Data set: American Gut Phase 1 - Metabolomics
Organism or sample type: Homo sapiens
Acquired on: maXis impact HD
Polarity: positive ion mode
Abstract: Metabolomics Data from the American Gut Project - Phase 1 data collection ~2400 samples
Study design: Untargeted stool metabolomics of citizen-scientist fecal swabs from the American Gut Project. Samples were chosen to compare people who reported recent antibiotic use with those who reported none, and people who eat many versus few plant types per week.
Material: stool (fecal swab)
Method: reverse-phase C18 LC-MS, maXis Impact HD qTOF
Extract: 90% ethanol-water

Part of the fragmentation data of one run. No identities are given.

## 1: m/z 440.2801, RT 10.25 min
<pre>
• 438.5040 [100.0%]
• 203.1313 [33.7%]
• 87.0415 [11.4%]
• 205.1198 [8.8%]
• 438.4295 [8.2%]
• 88.0497 [7.4%]
• 184.2038 [6.9%]
• 220.0270 [6.9%]
• 389.3756 [6.6%]
• 133.9731 [6.4%]
• 438.2569 [6.4%]
• 307.1211 [6.1%]
• 383.2830 [6.1%]
• 115.9617 [5.6%]
• 421.3405 [5.3%]
• 270.2065 [4.8%]
• 374.2321 [4.5%]
</pre>

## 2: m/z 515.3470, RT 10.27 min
<pre>
• 515.3527 [100.0%]
• 513.3842 [9.6%]
• 512.3742 [7.2%]
• 513.3419 [6.7%]
• 243.8790 [5.6%]
• 439.2512 [5.1%]
• 507.9787 [5.1%]
• 284.2868 [4.7%]
• 491.8109 [4.7%]
• 101.0611 [4.5%]
• 161.1161 [4.5%]
• 338.3478 [4.2%]
• 513.5376 [4.0%]
• 283.2668 [3.6%]
• 468.8876 [3.6%]
• 469.3048 [3.6%]
• 130.9998 [2.9%]
• 176.1003 [2.9%]
• 490.8174 [2.9%]
</pre>

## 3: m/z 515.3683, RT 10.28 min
<pre>
• 513.3985 [100.0%]
• 512.5184 [63.8%]
• 469.3125 [61.3%]
• 82.9471 [42.5%]
• 512.3984 [37.5%]
• 188.0754 [36.3%]
• 397.2254 [36.3%]
• 435.8191 [36.3%]
• 471.7943 [32.5%]
• 490.3243 [32.5%]
• 511.0431 [32.5%]
• 513.4947 [32.5%]
• 513.3249 [27.5%]
• 140.0640 [26.3%]
• 345.1177 [23.8%]
• 232.1339 [21.3%]
</pre>

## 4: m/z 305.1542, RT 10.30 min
<pre>
• 305.1551 [100.0%]
• 303.1385 [16.6%]
• 124.0854 [7.0%]
• 236.9771 [6.7%]
• 227.1219 [5.9%]
</pre>

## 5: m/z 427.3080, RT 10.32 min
<pre>
• 90.9732 [100.0%]
• 235.1689 [69.0%]
• 208.0275 [52.1%]
• 262.1163 [43.6%]
• 361.2336 [36.6%]
• 386.9674 [35.2%]
• 425.4998 [35.2%]
• 219.1013 [33.8%]
• 190.9119 [32.4%]
• 425.2093 [28.2%]
• 425.2536 [25.3%]
</pre>

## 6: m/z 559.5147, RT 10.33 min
<pre>
• 559.5192 [100.0%]
• 515.3136 [53.3%]
• 556.3749 [42.3%]
• 557.3677 [37.4%]
• 87.0428 [21.4%]
• 261.1663 [18.1%]
• 242.2476 [17.0%]
• 91.0606 [15.9%]
• 258.2430 [15.9%]
• 175.1323 [15.4%]
• 532.8373 [14.8%]
• 249.0986 [14.3%]
• 263.2362 [14.3%]
• 283.1703 [14.3%]
• 555.8754 [13.7%]
• 218.9235 [12.6%]
• 285.1489 [12.6%]
• 415.2382 [12.1%]
• 471.2069 [12.1%]
• 556.4910 [12.1%]
• 445.1535 [11.5%]
• 514.3659 [11.5%]
• 461.2590 [11.0%]
• 469.3125 [11.0%]
• 505.4421 [11.0%]
• 557.3221 [11.0%]
• 544.9719 [10.4%]
• 411.2857 [9.9%]
• 556.2616 [9.3%]
</pre>

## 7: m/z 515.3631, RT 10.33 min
<pre>
• 397.7140 [100.0%]
• 263.2659 [88.8%]
• 477.1808 [83.3%]
• 137.0555 [72.2%]
• 376.1833 [72.2%]
• 425.3160 [72.2%]
• 117.0850 [69.4%]
• 325.1663 [69.4%]
• 512.3795 [66.6%]
• 278.9671 [63.9%]
• 473.2440 [63.9%]
• 512.4120 [63.9%]
• 317.1201 [61.1%]
• 137.0177 [58.3%]
• 190.8997 [58.3%]
• 472.9847 [58.3%]
• 379.2856 [55.5%]
• 472.1265 [52.8%]
• 494.0275 [52.8%]
• 497.3720 [50.0%]
• 124.9387 [47.2%]
• 490.8073 [47.2%]
• 513.3470 [47.2%]
</pre>

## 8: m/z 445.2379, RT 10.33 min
<pre>
• 445.2408 [100.0%]
• 443.2980 [39.5%]
• 399.2368 [28.1%]
• 443.3333 [27.3%]
• 400.2489 [9.5%]
• 320.2198 [9.1%]
• 443.2338 [7.8%]
• 80.9482 [6.6%]
• 281.2840 [6.4%]
• 443.2018 [5.4%]
• 187.0338 [4.8%]
• 214.0347 [4.5%]
• 207.0913 [4.3%]
• 274.9484 [4.3%]
• 350.9453 [4.3%]
</pre>

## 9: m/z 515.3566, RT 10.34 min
<pre>
• 515.3583 [100.0%]
• 513.3797 [10.7%]
• 506.0575 [8.4%]
• 285.8098 [7.5%]
• 512.5210 [6.8%]
• 405.3679 [5.5%]
• 475.2314 [5.3%]
• 89.0604 [5.2%]
• 427.2715 [5.0%]
• 345.2306 [4.4%]
• 513.3044 [4.3%]
• 512.3850 [4.1%]
• 469.3167 [3.9%]
• 260.9606 [3.7%]
• 381.2014 [3.7%]
• 285.0671 [3.6%]
• 449.9663 [3.4%]
• 495.4036 [3.4%]
• 227.1911 [3.0%]
• 450.9732 [3.0%]
• 455.9590 [2.8%]
</pre>

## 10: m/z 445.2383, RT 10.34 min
<pre>
• 445.2394 [100.0%]
• 443.3249 [27.1%]
• 443.2996 [22.6%]
• 399.2369 [20.0%]
• 353.6602 [11.3%]
• 386.8336 [7.3%]
• 395.3727 [6.5%]
• 96.0924 [6.1%]
• 352.6757 [6.1%]
• 400.2344 [5.3%]
• 404.9714 [5.3%]
• 193.0248 [4.6%]
• 259.0450 [4.2%]
• 278.1358 [4.2%]
• 425.1023 [3.4%]
</pre>

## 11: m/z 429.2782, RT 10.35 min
<pre>
• 427.3038 [100.0%]
• 161.0966 [10.7%]
• 120.0085 [10.5%]
• 111.1196 [8.4%]
• 273.3080 [8.4%]
• 176.0995 [7.6%]
• 427.3833 [6.8%]
• 261.1318 [6.5%]
• 427.1012 [5.5%]
• 233.2705 [5.2%]
• 382.2954 [4.7%]
</pre>

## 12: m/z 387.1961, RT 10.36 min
<pre>
• 387.1992 [100.0%]
• 385.2520 [31.5%]
• 385.3049 [14.7%]
• 341.1901 [9.5%]
• 342.2004 [6.6%]
• 243.1209 [6.4%]
• 115.9642 [5.7%]
• 184.8866 [5.4%]
• 216.9249 [5.4%]
• 178.1179 [5.0%]
• 80.9497 [4.8%]
• 113.0946 [4.1%]
• 339.3484 [3.2%]
</pre>

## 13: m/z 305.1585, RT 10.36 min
<pre>
• 305.1579 [100.0%]
• 303.1406 [10.3%]
• 280.9780 [7.8%]
• 264.0608 [4.5%]
</pre>

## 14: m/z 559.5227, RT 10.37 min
<pre>
• 559.5197 [100.0%]
• 556.3619 [14.5%]
• 557.3719 [11.8%]
• 458.2862 [10.9%]
• 76.0329 [10.7%]
• 557.3386 [10.0%]
• 457.2829 [9.1%]
• 87.0411 [7.7%]
• 191.1801 [7.7%]
• 222.9771 [7.0%]
• 311.2892 [7.0%]
• 326.0335 [7.0%]
• 515.2965 [7.0%]
• 390.8580 [6.8%]
• 555.8491 [6.6%]
• 117.0883 [6.1%]
• 247.0904 [5.9%]
• 203.1161 [5.7%]
• 515.9919 [5.7%]
• 556.9085 [5.7%]
• 557.5017 [5.7%]
• 233.1747 [5.4%]
• 557.5469 [5.4%]
• 327.2003 [5.2%]
• 539.3046 [5.2%]
• 330.8474 [5.0%]
• 175.0938 [4.8%]
• 317.2894 [4.8%]
• 495.2963 [4.8%]
• 200.1376 [4.5%]
• 511.3929 [4.5%]
• 176.0338 [4.1%]
• 125.0804 [3.9%]
• 409.0261 [3.9%]
</pre>

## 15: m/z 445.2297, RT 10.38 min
<pre>
• 443.3010 [100.0%]
• 362.2041 [25.0%]
• 290.2756 [23.8%]
• 317.1362 [21.9%]
• 345.1539 [20.0%]
• 382.4583 [18.1%]
• 331.1854 [16.2%]
• 273.1106 [13.7%]
• 332.0294 [13.1%]
• 405.9816 [12.5%]
• 442.3636 [12.5%]
• 386.9902 [11.9%]
• 399.2404 [11.2%]
• 425.2942 [10.6%]
• 443.2576 [10.6%]
• 262.9244 [10.0%]
</pre>

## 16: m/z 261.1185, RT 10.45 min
<pre>
• 116.9772 [100.0%]
• 90.9773 [77.8%]
• 220.8703 [51.1%]
• 210.8473 [37.8%]
</pre>

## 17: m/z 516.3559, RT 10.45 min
<pre>
• 401.7459 [100.0%]
• 409.7938 [88.4%]
• 198.1090 [72.1%]
• 331.0807 [69.8%]
• 353.0945 [67.4%]
• 427.2505 [67.4%]
• 487.3459 [65.1%]
• 503.1665 [65.1%]
• 304.9758 [60.5%]
• 350.8290 [60.5%]
• 269.3043 [58.1%]
• 469.2903 [51.2%]
• 497.3236 [51.2%]
• 471.8635 [48.8%]
• 428.9947 [46.5%]
• 513.3340 [46.5%]
• 469.3467 [44.2%]
• 514.5404 [44.2%]
</pre>

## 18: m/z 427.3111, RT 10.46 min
<pre>
• 165.0956 [100.0%]
• 288.8667 [83.0%]
• 336.3299 [83.0%]
• 405.2000 [68.1%]
• 410.9623 [68.1%]
• 226.9564 [57.4%]
• 386.2559 [57.4%]
• 279.0198 [55.3%]
• 251.1447 [48.9%]
• 425.3152 [46.8%]
• 381.2625 [42.6%]
• 425.2255 [38.3%]
• 380.2410 [36.2%]
• 425.2849 [36.2%]
• 90.9797 [34.1%]
</pre>

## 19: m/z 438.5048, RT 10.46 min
<pre>
• 438.5074 [100.0%]
• 88.0429 [10.8%]
• 98.9826 [9.6%]
• 133.0820 [8.4%]
• 87.0406 [7.9%]
• 435.0325 [7.6%]
• 396.9922 [6.7%]
• 291.2162 [5.7%]
• 380.2427 [5.7%]
• 421.3189 [5.7%]
• 240.1501 [5.4%]
• 319.1697 [5.4%]
• 179.1778 [5.2%]
• 436.2603 [5.2%]
• 95.0465 [4.2%]
• 227.2025 [3.9%]
• 419.1617 [3.9%]
</pre>

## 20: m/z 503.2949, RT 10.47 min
<pre>
• 457.2771 [100.0%]
• 396.1190 [27.5%]
• 371.2224 [24.8%]
• 276.9486 [23.9%]
• 298.9941 [23.9%]
• 387.2054 [23.9%]
• 500.3942 [22.9%]
• 457.2341 [22.0%]
• 500.3655 [22.0%]
• 462.9709 [19.3%]
• 369.1890 [16.5%]
• 199.9572 [15.6%]
• 501.3440 [15.6%]
• 501.3893 [15.6%]
• 399.2405 [14.7%]
</pre>

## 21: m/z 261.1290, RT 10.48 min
<pre>
• 261.1315 [100.0%]
• 121.1014 [9.0%]
• 220.8669 [9.0%]
• 216.0666 [6.9%]
• 221.8981 [6.2%]
• 116.9712 [5.6%]
</pre>

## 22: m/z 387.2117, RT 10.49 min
<pre>
• 385.2530 [100.0%]
• 341.1938 [60.1%]
• 385.2913 [57.6%]
• 106.9647 [24.7%]
• 119.0059 [21.5%]
• 217.9391 [20.9%]
• 300.1562 [18.3%]
• 82.9439 [17.7%]
• 319.0078 [17.7%]
• 147.1198 [17.1%]
• 283.1480 [16.5%]
• 259.2047 [15.8%]
• 287.1349 [15.8%]
• 90.9753 [15.2%]
• 226.1129 [14.6%]
• 80.9468 [13.3%]
• 137.0557 [11.4%]
• 274.9332 [11.4%]
• 380.9729 [10.8%]
</pre>

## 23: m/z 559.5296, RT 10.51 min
<pre>
• 87.0430 [100.0%]
• 556.3724 [51.0%]
• 557.3727 [45.6%]
• 515.3082 [43.6%]
• 557.3260 [32.9%]
• 556.4428 [22.1%]
• 235.2370 [20.1%]
• 541.3448 [18.8%]
• 113.0569 [18.1%]
• 259.0683 [18.1%]
• 203.1206 [17.4%]
• 333.2302 [16.8%]
• 310.3049 [16.1%]
• 556.5468 [15.4%]
• 181.1139 [14.8%]
• 204.1304 [14.8%]
• 325.1421 [14.8%]
• 516.3185 [14.8%]
• 540.5056 [14.8%]
• 494.9921 [14.1%]
</pre>
